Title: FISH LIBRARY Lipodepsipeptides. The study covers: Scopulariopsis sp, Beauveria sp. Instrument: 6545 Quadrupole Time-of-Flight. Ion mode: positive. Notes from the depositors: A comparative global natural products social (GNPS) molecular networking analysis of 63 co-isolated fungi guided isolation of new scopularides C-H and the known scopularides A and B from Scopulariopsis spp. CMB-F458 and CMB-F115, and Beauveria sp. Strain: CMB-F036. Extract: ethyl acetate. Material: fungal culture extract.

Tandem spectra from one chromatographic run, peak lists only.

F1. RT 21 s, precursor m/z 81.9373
mz,intensity
55.934,100
56.048,18
56.939,23
56.965,8
67.933,4

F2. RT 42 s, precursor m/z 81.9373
mz,intensity
53.938,9
55.935,100
56.048,20
56.945,11

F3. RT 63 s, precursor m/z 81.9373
mz,intensity
51.939,12
55.935,100
56.943,21

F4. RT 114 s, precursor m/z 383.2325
mz,intensity
84.080,13
94.065,7
170.061,14
181.085,7
182.063,13
196.109,8
197.086,18
198.088,7
207.105,10
208.078,9
210.091,15
211.100,8
222.091,8
222.123,11
225.111,11
225.142,9
226.148,14
232.108,9
238.136,7
249.152,8
253.140,12
254.140,9
260.131,7
277.140,17
293.166,12
314.162,100
315.163,26
383.229,7

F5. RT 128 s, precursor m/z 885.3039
mz,intensity
216.062,35
217.063,8
261.073,18
262.075,5
338.058,4
370.087,6
422.120,29
423.126,10
454.148,100
455.149,25
456.152,5

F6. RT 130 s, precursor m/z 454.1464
mz,intensity
83.008,39
128.043,43
156.040,28
157.023,100
179.028,42
190.003,30
213.040,68
216.061,43
262.076,66
353.224,5

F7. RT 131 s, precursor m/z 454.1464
mz,intensity
82.028,100
146.023,11
151.029,26
156.044,11
157.027,46
159.993,18
172.051,12
174.084,27
175.004,20
176.015,15
203.013,29
210.182,13
216.063,21
241.059,24
278.801,11
338.060,19
350.059,5

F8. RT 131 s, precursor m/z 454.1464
mz,intensity
71.068,46
83.048,12
110.068,18
119.043,20
120.045,66
137.043,29
157.027,44
164.068,55
176.011,100
186.050,12
198.046,10
216.072,30
217.074,9
222.040,43
235.001,6
261.073,24
268.068,32
304.969,45

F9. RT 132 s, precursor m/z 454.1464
mz,intensity
82.025,34
157.029,100
176.033,34
192.029,8
199.083,21
199.992,27
201.035,12
203.806,54
216.063,43
261.074,25
262.090,5
285.035,12
309.162,18
369.099,6

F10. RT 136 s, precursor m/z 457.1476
mz,intensity
58.064,54
112.109,22
124.038,16
145.079,14
151.118,41
153.032,28
195.048,34
206.046,17
215.079,26
221.051,31
295.142,100
354.090,45
457.146,14

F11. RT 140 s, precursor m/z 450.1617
mz,intensity
135.043,7
147.065,25
150.054,11
157.027,14
160.070,13
176.074,10
187.064,15
188.066,61
200.022,24
202.123,22
203.035,12
212.111,29
221.054,100
223.061,15
230.118,67
230.864,11
231.116,48
236.084,26
240.064,8
243.117,15
252.100,32
268.091,22
268.126,30
314.088,11
356.991,24
374.200,19
405.217,8
407.241,9

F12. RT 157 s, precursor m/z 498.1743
mz,intensity
84.088,4
118.085,52
189.995,26
200.982,70
209.061,78
211.060,54
221.067,25
236.081,63
239.075,73
274.079,29
307.215,30
307.268,15
367.997,35
448.494,13
466.159,53
467.182,29
498.170,100
